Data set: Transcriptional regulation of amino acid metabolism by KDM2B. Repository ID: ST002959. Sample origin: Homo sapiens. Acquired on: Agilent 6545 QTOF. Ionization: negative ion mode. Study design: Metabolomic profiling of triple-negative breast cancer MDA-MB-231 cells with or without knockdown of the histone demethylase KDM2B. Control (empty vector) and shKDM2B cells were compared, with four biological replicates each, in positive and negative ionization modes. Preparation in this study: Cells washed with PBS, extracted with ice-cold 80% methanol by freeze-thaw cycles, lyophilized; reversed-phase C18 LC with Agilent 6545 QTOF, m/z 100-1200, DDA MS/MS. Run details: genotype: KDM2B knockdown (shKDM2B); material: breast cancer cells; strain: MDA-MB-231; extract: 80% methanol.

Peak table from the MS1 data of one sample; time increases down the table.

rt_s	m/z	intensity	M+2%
75	643.8244	1.1e5	-
75	264.8375	8.0e4	-
75	229.0112	6.9e4	-
75	483.9406	3.5e5	-
75	696.7639	3.5e5	-
75	228.8603	3.5e5	-
75	232.9015	3.4e5	-
75	512.9080	3.4e5	-
75	378.0123	3.1e5	-
75	256.8761	3.1e5	-
75	343.0908	3.1e5	-
75	395.0956	3.1e5	-
75	407.9447	3.1e5	-
75	323.0786	3.0e5	-
75	342.8742	3.0e5	-
75	430.8223	2.9e5	-
75	516.8020	2.8e5	-
75	406.7785	2.7e5	-
75	408.7758	2.7e5	-
75	300.0489	2.7e5	-
75	492.8238	2.7e5	-
75	457.9522	2.6e5	-
75	527.9046	2.6e5	-
75	354.0723	2.5e5	-
75	286.0597	2.5e5	-
75	630.7223	2.5e5	-
75	136.0320	2.4e5	-
75	452.9064	2.3e5	-
75	497.9718	2.1e5	-
75	563.8804	2.1e5	-
75	574.9091	2.1e5	-
75	494.9685	1.9e5	-
75	325.9605	1.9e5	-
75	478.8282	1.9e5	-
75	501.8813	1.9e5	-
75	405.0913	1.7e5	-
75	692.7214	1.6e5	-
75	356.8246	1.6e5	-
75	816.7218	1.5e5	-
75	207.0437	1.5e5	-
75	536.7856	1.4e5	-
75	603.8980	1.3e5	-
75	432.8200	1.3e5	-
75	258.8731	1.3e5	-
75	475.9894	1.3e5	-
75	636.7603	1.3e5	-
75	399.9941	1.3e5	-
75	694.7189	1.3e5	-
75	656.7450	1.2e5	-
75	598.7865	1.2e5	-
75	433.7937	1.0e5	-
75	526.7360	1.0e5	-
75	763.7840	6.9e4	-
76	172.8980	2.7e5	-
76	474.7866	2.5e5	-
76	374.8607	1.7e5	-
76	406.0752	1.3e5	-
76	345.0886	1.2e5	-
76	316.9094	1.1e5	-
76	375.0097	1.1e5	-
76	190.9040	1.1e5	-
76	596.7428	1.0e5	-
76	493.7735	9.6e4	-
76	690.6778	7.0e4	-
76	298.8657	6.4e4	-
76	137.8906	5.5e4	-
77	212.0226	1.4e5	-
77	152.0009	1.4e5	-
77	199.0182	2.3e5	-
77	233.0776	1.8e5	-
77	467.9575	1.6e5	-
77	445.9753	1.6e5	-
77	428.0579	1.5e5	-
77	366.0573	1.5e5	-
77	503.9347	1.4e5	-
77	565.9331	1.1e5	-
77	824.0098	9.1e4	-
77	210.9620	7.2e4	-
77	400.8331	6.8e4	-
77	542.4509	6.7e4	-
77	403.7929	6.5e4	-
77	379.0830	5.0e4	-
77	486.0173	4.7e4	-
78	347.9978	3.1e5	-
78	463.9154	2.9e5	-
78	343.9558	2.9e5	-
78	285.9977	2.7e5	-
78	345.9538	2.2e5	-
78	525.9151	1.9e5	-
78	523.8710	1.9e5	-
78	465.9127	1.9e5	-
78	377.0853	1.8e5	-
78	521.8737	1.7e5	-
78	122.9743	1.7e5	-
78	583.8747	1.7e5	-
78	461.8723	1.7e5	-
78	188.0198	1.5e5	-
78	318.0592	1.5e5	-
78	222.0071	1.4e5	-
78	307.9794	1.4e5	-
